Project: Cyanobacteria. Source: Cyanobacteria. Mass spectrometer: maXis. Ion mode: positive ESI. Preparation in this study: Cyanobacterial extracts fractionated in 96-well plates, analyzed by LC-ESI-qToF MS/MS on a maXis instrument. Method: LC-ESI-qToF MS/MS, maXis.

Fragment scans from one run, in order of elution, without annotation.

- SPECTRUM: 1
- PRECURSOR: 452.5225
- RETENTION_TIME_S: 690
Peak	M/Z	relative abundance
1	177.129	5
2	226.954	10
3	229.272	5
4	243.288	5
5	252.877	5
6	255.253	4
7	256.307	5
8	261.032	6
9	319.131	4
10	382.305	5
11	383.165	5
12	437.527	5
13	438.364	5
14	449.411	4
15	450.399	5
16	450.866	4
17	452.517	100
$$$$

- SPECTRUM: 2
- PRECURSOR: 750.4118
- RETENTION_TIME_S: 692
Peak	M/Z	relative abundance
1	226.950	11
2	294.932	2
3	329.239	2
4	402.970	2
5	420.819	2
6	430.911	2
7	431.930	3
8	437.900	2
9	468.379	3
10	494.565	4
11	498.928	4
12	503.405	2
13	522.591	3
14	523.220	2
15	524.817	2
16	653.314	4
17	655.314	3
18	693.344	5
19	694.350	3
20	695.345	2
21	696.335	3
22	708.522	2
23	709.378	100
24	710.382	49
25	711.379	54
26	712.381	25
27	713.382	5
28	714.010	3
29	714.387	4
30	735.431	2
31	746.841	5
32	747.574	3
33	747.844	14
34	748.849	2
35	750.408	4
$$$$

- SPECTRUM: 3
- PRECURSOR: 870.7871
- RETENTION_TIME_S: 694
Peak	M/Z	relative abundance
1	158.962	6
2	226.951	100
3	226.995	8
4	227.962	7
5	271.130	7
6	353.094	7
7	362.843	8
8	362.924	20
9	366.911	6
10	430.906	10
11	430.952	8
12	465.219	7
13	495.561	6
14	498.902	13
15	500.921	7
16	507.248	8
17	512.506	7
18	513.232	6
19	515.019	7
20	523.619	8
21	550.591	7
22	566.890	25
23	583.426	6
24	596.803	7
25	601.187	6
26	634.878	15
27	646.760	7
28	690.860	6
29	717.546	7
30	756.873	7
31	770.861	14
32	796.782	6
33	830.276	6
34	866.720	6
35	867.546	11
36	867.787	9
$$$$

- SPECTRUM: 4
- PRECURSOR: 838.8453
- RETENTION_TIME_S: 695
Peak	M/Z	relative abundance
1	133.981	5
2	158.966	12
3	163.144	5
4	226.952	100
5	227.953	10
6	291.087	4
7	294.942	7
8	331.218	4
9	362.927	21
10	365.937	4
11	369.168	4
12	385.866	4
13	407.198	4
14	430.912	22
15	441.328	4
16	481.554	5
17	494.591	6
18	498.906	14
19	523.926	4
20	566.890	21
21	567.910	9
22	568.895	9
23	572.528	5
24	586.995	5
25	588.482	4
26	612.397	6
27	634.880	14
28	659.059	5
29	702.865	36
30	703.881	5
31	714.763	5
32	751.961	4
33	770.851	9
34	770.985	5
35	771.856	5
36	838.837	6
$$$$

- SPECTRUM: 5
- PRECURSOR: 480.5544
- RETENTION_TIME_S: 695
Peak	M/Z	relative abundance
1	106.966	8
2	218.896	8
3	226.949	9
4	240.265	9
5	242.925	15
6	256.269	8
7	302.172	7
8	312.939	7
9	339.019	15
10	386.073	7
11	441.292	6
12	476.453	7
13	477.483	10
14	480.548	100
$$$$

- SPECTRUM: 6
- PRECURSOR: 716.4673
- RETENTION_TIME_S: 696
Peak	M/Z	relative abundance
1	158.967	15
2	181.132	8
3	222.007	7
4	226.953	25
5	242.924	7
6	279.197	10
7	294.933	7
8	332.081	7
9	362.922	7
10	378.415	8
11	378.907	7
12	424.237	11
13	430.910	6
14	432.244	14
15	446.902	6
16	447.909	6
17	460.220	11
18	462.214	13
19	522.614	6
20	525.430	7
21	566.903	8
22	582.856	8
23	630.486	9
24	657.588	6
25	696.608	6
26	712.493	6
27	713.523	6
28	713.700	7
29	714.433	6
30	716.463	100
$$$$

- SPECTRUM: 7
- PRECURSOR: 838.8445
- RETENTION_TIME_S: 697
Peak	M/Z	relative abundance
1	158.964	18
2	217.155	7
3	226.952	100
4	268.962	8
5	282.207	6
6	294.937	5
7	301.184	5
8	317.224	8
9	336.999	5
10	362.923	13
11	364.920	6
12	383.102	8
13	423.916	8
14	426.194	6
15	430.917	44
16	431.931	5
17	434.883	7
18	474.924	5
19	498.904	17
20	566.888	27
21	568.890	9
22	586.296	6
23	634.876	26
24	636.891	11
25	651.690	5
26	687.345	6
27	700.921	6
28	702.856	21
29	703.859	5
30	767.964	6
31	770.862	10
32	787.881	6
33	790.039	6
34	836.607	6
35	836.676	5
36	838.845	9
$$$$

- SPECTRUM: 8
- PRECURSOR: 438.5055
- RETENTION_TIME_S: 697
Peak	M/Z	relative abundance
1	113.059	53
2	202.968	58
3	242.283	62
4	301.173	100
5	322.871	53
6	326.332	50
7	379.282	59
8	436.370	51
$$$$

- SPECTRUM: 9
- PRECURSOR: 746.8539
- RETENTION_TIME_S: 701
Peak	M/Z	relative abundance
1	130.155	6
2	133.981	6
3	200.954	10
4	226.952	33
5	273.173	7
6	294.933	8
7	301.173	14
8	320.856	6
9	362.923	10
10	363.944	8
11	385.174	6
12	420.845	7
13	430.923	7
14	443.886	6
15	465.237	7
16	479.250	6
17	494.555	8
18	522.828	7
19	527.320	7
20	566.884	8
21	588.989	8
22	616.472	7
23	653.766	9
24	685.562	6
25	693.351	13
26	693.428	6
27	703.395	8
28	706.354	6
29	709.378	100
30	710.384	43
31	711.400	14
32	718.834	7
33	743.856	6
34	744.490	38
35	744.821	13
36	746.843	48
$$$$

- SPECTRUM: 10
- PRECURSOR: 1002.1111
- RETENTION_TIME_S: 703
Peak	M/Z	relative abundance
1	129.984	7
2	158.963	9
3	170.002	7
4	226.950	30
5	279.210	10
6	294.929	8
7	320.859	9
8	339.173	8
9	388.854	12
10	390.850	7
11	430.912	16
12	431.201	8
13	494.364	9
14	494.562	41
15	495.561	8
16	496.566	16
17	498.909	10
18	522.595	100
19	523.598	34
20	524.606	30
21	524.825	8
22	567.910	10
23	579.284	8
24	580.295	7
25	606.277	11
26	621.468	7
27	634.982	7
28	640.339	11
29	702.843	7
30	703.453	8
31	703.854	7
32	838.831	9
33	847.245	7
34	906.881	11
35	993.592	8
36	999.716	9
$$$$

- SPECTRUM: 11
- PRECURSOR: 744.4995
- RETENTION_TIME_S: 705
Peak	M/Z	relative abundance
1	158.971	10
2	169.196	7
3	187.037	7
4	200.953	6
5	216.918	7
6	226.947	9
7	226.984	9
8	235.128	11
9	252.263	8
10	265.137	9
11	268.957	8
12	268.995	8
13	332.200	7
14	376.261	8
15	433.237	5
16	439.289	10
17	456.839	9
18	492.348	8
19	494.563	7
20	498.888	8
21	582.465	7
22	611.037	7
23	613.465	8
24	616.288	9
25	645.541	8
26	679.462	7
27	693.327	8
28	709.381	7
29	742.560	9
30	742.784	7
31	744.491	100
$$$$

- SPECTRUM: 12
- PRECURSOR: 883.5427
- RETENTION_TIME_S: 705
Peak	M/Z	relative abundance
1	158.962	5
2	203.067	4
3	226.956	11
4	362.930	9
5	363.930	4
6	430.908	5
7	475.214	6
8	477.251	5
9	488.931	4
10	505.278	5
11	515.252	5
12	521.230	5
13	531.229	7
14	532.232	8
15	533.251	22
16	533.305	5
17	534.258	7
18	538.253	5
19	548.236	9
20	549.240	28
21	550.250	15
22	559.234	13
23	562.258	5
24	566.881	6
25	576.257	7
26	577.233	15
27	591.257	29
28	592.266	15
29	593.271	14
30	594.278	10
31	608.259	30
32	609.268	100
33	610.274	20
34	719.868	6
35	881.678	5
36	883.535	18
$$$$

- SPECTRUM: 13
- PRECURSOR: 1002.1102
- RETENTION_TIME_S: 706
Peak	M/Z	relative abundance
1	158.964	10
2	226.949	15
3	294.939	6
4	320.859	5
5	362.924	8
6	378.240	6
7	413.033	5
8	420.775	7
9	448.219	10
10	494.556	15
11	495.558	6
12	496.568	8
13	498.888	5
14	506.277	5
15	509.012	5
16	514.221	5
17	520.586	5
18	522.596	100
19	522.709	8
20	523.598	48
21	524.600	15
22	526.483	5
23	566.885	8
24	572.512	7
25	605.265	11
26	626.882	7
27	634.885	6
28	676.285	6
29	702.854	9
30	727.371	5
31	770.843	5
32	826.299	6
33	838.829	12
34	854.518	8
35	913.719	6
36	935.755	7
$$$$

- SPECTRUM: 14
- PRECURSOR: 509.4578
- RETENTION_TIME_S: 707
Peak	M/Z	relative abundance
1	227.007	60
2	228.288	32
3	256.324	71
4	257.324	59
5	270.289	53
6	276.871	59
7	300.783	48
8	301.249	47
9	302.245	42
10	389.459	46
11	429.068	49
12	441.404	44
13	456.376	53
14	456.929	46
15	469.421	45
16	471.899	75
17	506.692	76
18	507.450	100
19	507.500	49
20	507.669	40
$$$$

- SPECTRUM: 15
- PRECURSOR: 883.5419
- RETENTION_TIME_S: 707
Peak	M/Z	relative abundance
1	201.008	6
2	227.003	9
3	244.000	5
4	295.004	5
5	402.488	7
6	420.992	7
7	431.011	21
8	503.363	5
9	531.357	6
10	531.400	6
11	536.367	5
12	547.377	7
13	549.378	12
14	549.411	10
15	550.384	6
16	559.368	5
17	563.382	6
18	567.025	7
19	568.012	5
20	591.401	46
21	592.415	7
22	593.421	16
23	593.526	6
24	594.415	10
25	607.398	7
26	608.410	30
27	609.127	5
28	609.418	100
29	610.422	24
30	745.041	8
31	792.538	6
32	852.053	6
33	865.198	5
34	869.773	9
35	879.859	6
36	881.768	7
$$$$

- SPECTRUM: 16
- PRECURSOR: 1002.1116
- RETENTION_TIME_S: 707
Peak	M/Z	relative abundance
1	159.002	4
2	203.162	4
3	227.004	14
4	295.013	4
5	301.253	4
6	316.228	4
7	320.939	4
8	353.247	5
9	363.010	9
10	391.319	4
11	425.020	4
12	431.060	6
13	442.271	4
14	494.689	9
15	495.694	8
16	522.723	100
17	523.457	4
18	523.722	38
19	524.143	4
20	524.731	10
21	553.396	4
22	567.031	5
23	578.414	4
24	604.419	4
25	635.075	4
26	686.588	4
27	691.531	4
28	703.038	9
29	726.541	4
30	729.959	4
31	733.259	4
32	739.038	4
33	771.050	4
34	829.937	5
35	879.490	4
36	936.525	4
$$$$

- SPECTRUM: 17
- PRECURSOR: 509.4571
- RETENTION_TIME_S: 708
Peak	M/Z	relative abundance
1	159.006	66
2	228.012	73
3	228.287	80
4	256.320	100
5	262.205	73
6	265.208	64
7	285.358	93
8	342.382	71
9	355.060	73
10	371.255	71
11	431.012	68
12	439.258	66
13	440.281	75
14	467.434	73
15	467.658	62
16	474.424	73
17	492.652	64
18	504.829	79
19	506.588	84
20	506.651	64
21	506.692	46
$$$$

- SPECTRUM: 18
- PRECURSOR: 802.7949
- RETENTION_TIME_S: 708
Peak	M/Z	relative abundance
1	159.001	25
2	227.006	100
3	257.035	8
4	279.264	8
5	295.009	7
6	301.252	9
7	352.922	9
8	363.015	25
9	404.913	9
10	420.922	11
11	431.021	25
12	432.023	6
13	442.405	12
14	474.992	9
15	484.448	9
16	494.683	10
17	499.018	18
18	519.083	10
19	521.717	10
20	522.719	7
21	556.937	7
22	567.015	12
23	613.358	7
24	635.035	12
25	703.030	9
26	707.038	9
27	735.654	8
28	771.061	8
29	787.693	8
30	799.775	13
31	799.931	6
$$$$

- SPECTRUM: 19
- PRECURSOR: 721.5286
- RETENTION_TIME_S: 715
Peak	M/Z	relative abundance
1	135.003	5
2	156.992	5
3	158.968	5
4	226.945	15
5	228.949	5
6	231.176	5
7	291.197	5
8	326.910	5
9	352.892	4
10	362.733	5
11	380.926	5
12	420.886	5
13	425.745	5
14	430.906	10
15	432.912	5
16	437.142	5
17	447.903	5
18	485.197	5
19	494.572	5
20	526.802	4
21	583.863	8
22	595.447	5
23	625.357	4
24	685.132	5
25	685.430	100
26	685.536	5
27	686.431	10
28	703.448	5
29	712.819	5
30	717.831	5
31	718.418	5
32	718.813	11
33	719.413	14
34	719.483	6
35	719.819	21
36	721.520	43
$$$$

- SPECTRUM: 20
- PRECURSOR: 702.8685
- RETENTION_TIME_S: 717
Peak	M/Z	relative abundance
1	158.963	34
2	159.965	6
3	183.095	7
4	226.950	100
5	227.957	10
6	228.958	7
7	242.918	8
8	267.954	8
9	289.088	9
10	290.177	6
11	301.207	8
12	352.829	6
13	362.930	18
14	363.945	7
15	419.192	6
16	427.184	9
17	430.914	73
18	431.025	5
19	431.922	18
20	444.283	7
21	470.022	7
22	498.892	26
23	499.897	7
24	505.207	7
25	520.872	7
26	537.159	6
27	566.885	14
28	567.905	5
29	569.421	11
30	574.151	7
31	607.377	12
32	634.860	6
33	663.458	9
34	682.484	6
35	699.566	6
36	702.871	8
$$$$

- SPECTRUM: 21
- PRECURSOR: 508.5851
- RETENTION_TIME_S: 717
Peak	M/Z	relative abundance
1	158.963	6
2	226.951	5
3	228.242	6
4	240.267	6
5	256.265	6
6	256.303	7
7	257.311	5
8	270.309	5
9	275.811	7
10	285.335	5
11	301.171	6
12	311.012	7
13	351.689	6
14	363.932	6
15	374.926	6
16	398.449	5
17	439.151	10
18	440.161	5
19	459.783	5
20	469.022	7
21	470.329	5
22	492.772	5
23	505.520	6
24	506.516	13
25	506.553	5
26	508.578	100
$$$$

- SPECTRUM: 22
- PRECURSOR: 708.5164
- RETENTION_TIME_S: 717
Peak	M/Z	relative abundance
1	104.006	9
2	148.114	10
3	158.962	29
4	162.945	10
5	200.951	8
6	226.951	14
7	243.945	9
8	290.115	11
9	355.173	11
10	362.924	18
11	383.144	10
12	432.946	13
13	437.149	16
14	439.203	16
15	495.263	100
16	495.448	9
17	496.269	26
18	497.269	17
19	505.137	9
20	506.689	12
21	551.328	80
22	552.328	21
23	553.329	12
24	607.394	21
25	608.389	18
26	647.788	9
27	663.447	52
28	663.730	9
29	664.453	53
30	665.452	17
31	688.477	10
32	704.454	9
33	705.470	18
34	705.802	12
35	706.776	9
36	708.508	63
$$$$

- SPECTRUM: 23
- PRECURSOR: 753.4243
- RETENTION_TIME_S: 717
Peak	M/Z	relative abundance
1	90.974	7
2	117.094	11
3	158.956	6
4	226.947	15
5	362.919	14
6	386.224	8
7	454.383	7
8	467.286	8
9	475.262	6
10	523.214	7
11	524.845	6
12	546.755	8
13	566.885	7
14	575.359	6
15	618.187	8
16	632.070	7
17	635.914	7
18	655.761	8
19	676.880	7
20	685.432	100
21	685.556	7
22	686.434	34
23	687.446	14
24	692.415	9
25	696.335	8
26	709.372	17
27	709.779	7
28	710.384	7
29	710.506	10
30	711.379	28
31	712.384	26
32	713.390	10
33	721.316	9
34	729.964	6
35	750.786	11
36	753.414	12
$$$$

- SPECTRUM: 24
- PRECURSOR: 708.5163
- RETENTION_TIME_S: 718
Peak	M/Z	relative abundance
1	135.047	6
2	147.118	7
3	226.951	38
4	229.959	7
5	230.923	6
6	243.943	6
7	301.169	25
8	336.936	7
9	384.136	10
10	385.161	6
11	437.148	7
12	439.199	28
13	440.203	17
14	464.327	6
15	495.266	100
16	495.399	6
17	495.590	6
18	496.269	40
19	497.268	15
20	500.948	9
21	551.328	60
22	552.329	10
23	552.374	11
24	607.383	24
25	644.924	6
26	663.452	74
27	664.458	56
28	664.751	6
29	665.455	16
30	671.469	6
31	675.416	6
32	687.480	6
33	705.472	8
34	705.516	8
35	706.623	6
36	708.510	89
$$$$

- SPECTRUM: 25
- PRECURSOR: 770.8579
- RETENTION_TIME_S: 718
Peak	M/Z	relative abundance
1	102.129	7
2	108.079	20
3	109.082	6
4	111.091	9
5	147.113	7
6	158.963	18
7	159.966	6
8	226.951	100
9	227.961	12
10	228.952	6
11	294.936	8
12	294.960	6
13	311.932	8
14	362.928	19
15	364.943	10
16	369.340	6
17	388.861	6
18	406.711	6
19	430.911	28
20	437.155	6
21	440.207	6
22	498.902	21
23	500.905	8
24	557.238	6
25	566.891	17
26	568.889	6
27	598.799	7
28	633.036	7
29	634.882	14
30	688.430	7
31	702.861	8
32	703.890	6
33	713.719	7
34	721.594	7
35	738.463	6
36	768.403	10
$$$$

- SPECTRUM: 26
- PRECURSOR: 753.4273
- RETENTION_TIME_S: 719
Peak	M/Z	relative abundance
1	94.064	4
2	159.076	4
3	226.952	5
4	227.952	4
5	299.902	4
6	361.234	4
7	362.929	6
8	379.270	4
9	384.306	4
10	397.302	4
11	423.269	4
12	445.484	4
13	446.880	4
14	458.956	4
15	507.217	4
16	508.909	5
17	547.895	4
18	583.768	4
19	602.897	4
20	684.285	5
21	685.435	100
22	686.119	4
23	686.438	57
24	687.449	11
25	688.436	6
26	695.356	4
27	709.377	20
28	710.381	12
29	711.374	10
30	711.485	4
31	712.378	7
32	713.402	6
33	714.458	4
34	751.406	4
35	751.518	6
36	753.420	7
$$$$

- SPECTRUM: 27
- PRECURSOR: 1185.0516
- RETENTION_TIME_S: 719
Peak	M/Z	relative abundance
1	158.152	3
2	158.961	3
3	226.949	10
4	229.015	3
5	301.182	6
6	312.326	3
7	322.871	3
8	353.094	3
9	362.929	4
10	430.941	3
11	437.147	4
12	438.167	3
13	439.051	3
14	516.552	3
15	518.490	3
16	520.233	3
17	521.248	5
18	521.554	3
19	522.238	4
20	522.595	100
21	523.600	41
22	524.353	3
23	524.600	14
24	525.606	8
25	526.095	3
26	526.547	3
27	608.873	3
28	615.838	3
29	624.781	3
30	685.433	3
31	686.437	5
32	687.435	5
33	815.770	4
34	896.873	3
35	917.736	3
36	1185.038	8
$$$$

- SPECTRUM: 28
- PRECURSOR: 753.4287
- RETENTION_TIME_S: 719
Peak	M/Z	relative abundance
1	144.001	3
2	158.966	3
3	159.039	3
4	218.922	4
5	226.949	8
6	227.963	4
7	247.093	3
8	294.943	3
9	329.153	3
10	329.232	3
11	343.227	3
12	362.924	4
13	368.904	3
14	411.870	3
15	424.769	3
16	447.373	3
17	447.895	3
18	447.924	3
19	449.147	3
20	498.906	3
21	586.291	3
22	599.862	3
23	642.466	3
24	669.523	3
25	685.433	100
26	686.440	45
27	687.435	13
28	696.386	3
29	709.374	8
30	710.384	8
31	711.313	3
32	711.375	9
33	712.384	3
34	749.497	4
35	751.500	3
36	753.418	19
$$$$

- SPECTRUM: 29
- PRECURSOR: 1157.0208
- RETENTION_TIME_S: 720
Peak	M/Z	relative abundance
1	158.962	5
2	226.953	22
3	294.930	4
4	343.379	3
5	362.925	9
6	420.894	4
7	430.917	3
8	430.965	4
9	431.912	3
10	446.885	3
11	457.908	4
12	480.754	4
13	484.536	3
14	488.030	4
15	491.342	4
16	493.771	5
17	494.563	100
18	495.194	4
19	495.568	55
20	496.565	12
21	497.573	4
22	498.904	14
23	499.913	6
24	608.389	3
25	685.423	5
26	686.443	4
27	687.448	9
28	692.824	4
29	703.864	4
30	728.787	4
31	832.266	4
32	892.826	3
33	935.859	4
34	1072.145	4
35	1076.767	4
36	1157.009	15
$$$$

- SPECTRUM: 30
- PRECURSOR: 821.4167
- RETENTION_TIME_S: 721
Peak	M/Z	relative abundance
1	139.081	5
2	157.089	5
3	158.096	6
4	158.963	5
5	161.108	13
6	164.145	5
7	226.952	20
8	362.920	5
9	375.216	4
10	430.917	4
11	503.872	6
12	540.866	5
13	552.327	5
14	663.450	3
15	685.433	100
16	686.437	41
17	686.746	5
18	687.442	19
19	726.416	5
20	728.504	5
21	753.430	5
22	754.408	5
23	773.862	4
24	818.595	4
25	819.575	6
26	819.617	5
27	821.415	9
$$$$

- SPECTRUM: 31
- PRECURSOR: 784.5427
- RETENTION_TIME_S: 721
Peak	M/Z	relative abundance
1	97.072	8
2	106.062	8
3	118.087	13
4	118.120	18
5	119.130	10
6	122.097	100
7	123.093	20
8	124.087	34
9	158.965	14
10	226.954	17
11	228.989	7
12	310.834	12
13	320.866	7
14	362.917	21
15	364.932	7
16	378.911	9
17	430.910	10
18	440.233	8
19	456.827	7
20	494.941	7
21	496.272	7
22	498.885	6
23	515.905	8
24	552.355	7
25	592.796	7
26	607.420	7
27	619.530	7
28	646.747	9
29	651.885	8
30	663.456	7
31	664.450	9
32	685.435	65
33	686.436	28
34	687.431	10
35	746.959	8
36	780.504	10
$$$$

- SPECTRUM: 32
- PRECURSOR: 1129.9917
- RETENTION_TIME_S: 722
Peak	M/Z	relative abundance
1	158.965	7
2	159.969	3
3	226.951	8
4	227.960	4
5	280.152	4
6	311.937	3
7	352.893	3
8	362.923	5
9	404.916	3
10	430.917	4
11	465.341	3
12	466.533	100
13	466.677	3
14	467.318	4
15	467.537	40
16	468.537	8
17	498.903	3
18	624.864	3
19	649.022	3
20	685.427	8
21	686.432	5
22	719.860	3
23	731.193	3
24	776.594	4
25	802.926	3
26	849.136	3
27	855.823	3
28	883.273	3
29	906.846	4
30	950.789	3
31	977.803	3
32	981.291	3
33	1034.797	3
34	1106.245	3
35	1125.497	3
36	1129.986	10
$$$$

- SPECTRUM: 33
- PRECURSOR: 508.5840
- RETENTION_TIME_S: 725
Peak	M/Z	relative abundance
1	158.966	4
2	172.115	6
3	207.172	5
4	226.250	6
5	226.954	5
6	234.045	5
7	256.262	12
8	256.297	5
9	268.297	5
10	285.302	6
11	287.791	6
12	301.176	5
13	305.182	7
14	308.899	5
15	343.928	5
16	438.157	6
17	455.181	5
18	466.499	13
19	467.506	5
20	480.365	5
21	486.830	8
22	487.849	5
23	488.293	5
24	493.528	5
25	505.802	6
26	506.509	4
27	506.564	4
28	508.579	100
$$$$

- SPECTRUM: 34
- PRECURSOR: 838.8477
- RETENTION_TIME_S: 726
Peak	M/Z	relative abundance
1	157.085	5
2	158.964	14
3	174.124	5
4	218.916	10
5	219.773	6
6	226.950	100
7	227.260	5
8	228.952	5
9	241.113	5
10	248.180	5
11	256.960	6
12	291.195	5
13	294.937	9
14	320.152	5
15	362.926	20
16	368.820	5
17	394.130	5
18	430.914	18
19	431.909	9
20	432.916	5
21	495.555	5
22	498.839	6
23	498.897	12
24	551.488	5
25	566.885	44
26	567.892	9
27	624.855	5
28	634.871	15
29	637.947	6
30	677.461	5
31	702.863	31
32	703.847	11
33	704.877	5
34	770.635	5
35	770.845	16
36	774.602	5
$$$$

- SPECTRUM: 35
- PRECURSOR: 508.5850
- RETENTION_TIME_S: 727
Peak	M/Z	relative abundance
1	106.951	6
2	136.055	4
3	139.109	5
4	226.948	5
5	242.280	5
6	254.281	5
7	256.265	5
8	256.299	6
9	257.270	6
10	270.317	3
11	302.181	4
12	327.227	4
13	413.243	6
14	418.211	5
15	439.138	4
16	441.364	5
17	466.491	7
18	467.493	5
19	469.336	4
20	505.444	5
21	505.475	5
22	506.558	6
23	508.577	100
$$$$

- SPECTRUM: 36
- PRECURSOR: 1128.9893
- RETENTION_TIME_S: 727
Peak	M/Z	relative abundance
1	158.963	7
2	161.096	7
3	219.098	8
4	226.951	24
5	240.187	7
6	242.937	12
7	296.949	8
8	362.921	7
9	420.889	11
10	446.876	8
11	466.489	8
12	466.531	100
13	467.536	29
14	468.532	21
15	529.845	7
16	610.712	8
17	634.893	10
18	641.462	8
19	645.860	7
20	666.137	7
21	702.834	7
22	727.197	7
23	803.087	7
24	817.113	9
25	854.815	9
26	871.509	8
27	887.498	8
28	888.578	8
29	906.837	7
30	908.822	9
31	1011.867	8
32	1017.287	7
33	1049.752	8
34	1084.725	7
35	1108.366	8
36	1128.981	11
$$$$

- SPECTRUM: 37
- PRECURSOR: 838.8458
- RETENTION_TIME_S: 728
Peak	M/Z	relative abundance
1	158.963	6
2	173.075	5
3	177.134	5
4	179.113	5
5	218.913	4
6	226.951	100
7	227.113	6
8	227.952	5
9	291.192	4
10	292.195	5
11	294.934	4
12	362.927	21
13	363.925	5
14	430.913	27
15	431.911	6
16	498.905	10
17	534.019	5
18	566.823	4
19	566.885	28
20	567.892	4
21	568.871	5
22	587.473	5
23	634.886	16
24	635.853	5
25	702.862	21
26	703.537	5
27	703.685	5
28	703.862	7
29	704.865	4
30	730.772	5
31	770.855	6
32	771.731	5
33	832.881	5
34	835.576	5
35	836.550	5
36	838.857	9
$$$$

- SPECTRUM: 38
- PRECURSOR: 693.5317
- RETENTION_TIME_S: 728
Peak	M/Z	relative abundance
1	158.084	2
2	158.966	4
3	216.928	2
4	218.922	2
5	226.948	6
6	226.990	2
7	227.951	2
8	285.161	2
9	303.138	3
10	303.172	3
11	304.143	3
12	352.897	2
13	362.923	4
14	363.929	2
15	386.116	2
16	386.886	2
17	392.824	2
18	420.888	4
19	430.918	2
20	433.498	3
21	448.936	2
22	472.923	2
23	498.902	2
24	500.922	2
25	522.596	2
26	540.889	2
27	552.752	2
28	623.425	2
29	624.767	2
30	627.930	3
31	628.394	2
32	658.905	2
33	690.772	2
34	691.401	2
35	691.476	5
36	693.528	100
$$$$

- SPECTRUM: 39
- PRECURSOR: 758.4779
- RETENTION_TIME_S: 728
Peak	M/Z	relative abundance
1	102.053	9
2	146.060	8
3	184.102	8
4	200.952	6
5	201.966	9
6	226.949	18
7	266.995	9
8	268.960	7
9	279.200	14
10	293.346	6
11	298.932	6
12	319.220	7
13	362.929	10
14	408.251	6
15	426.868	8
16	430.908	12
17	461.668	6
18	482.895	9
19	486.783	7
20	490.862	9
21	522.600	13
22	530.877	8
23	551.335	6
24	621.384	7
25	625.852	8
26	627.476	8
27	664.789	6
28	687.450	7
29	698.446	23
30	699.468	13
31	700.444	12
32	714.774	7
33	755.701	7
34	756.525	12
35	756.788	7
36	758.469	100
$$$$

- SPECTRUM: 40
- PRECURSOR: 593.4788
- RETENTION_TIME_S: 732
Peak	M/Z	relative abundance
1	158.967	9
2	184.891	6
3	184.980	6
4	226.953	19
5	235.131	6
6	254.290	6
7	279.194	100
8	280.198	21
9	281.900	8
10	282.307	6
11	298.319	7
12	324.002	6
13	340.361	8
14	352.832	9
15	388.849	14
16	390.834	6
17	434.915	7
18	457.848	6
19	464.494	6
20	492.556	6
21	493.536	6
22	494.560	10
23	495.574	11
24	496.579	6
25	497.582	8
26	534.248	7
27	538.591	8
28	566.897	6
29	578.624	7
30	590.390	9
31	590.425	10
32	590.614	6
33	591.373	9
34	591.420	8
35	591.486	12
36	593.472	31
$$$$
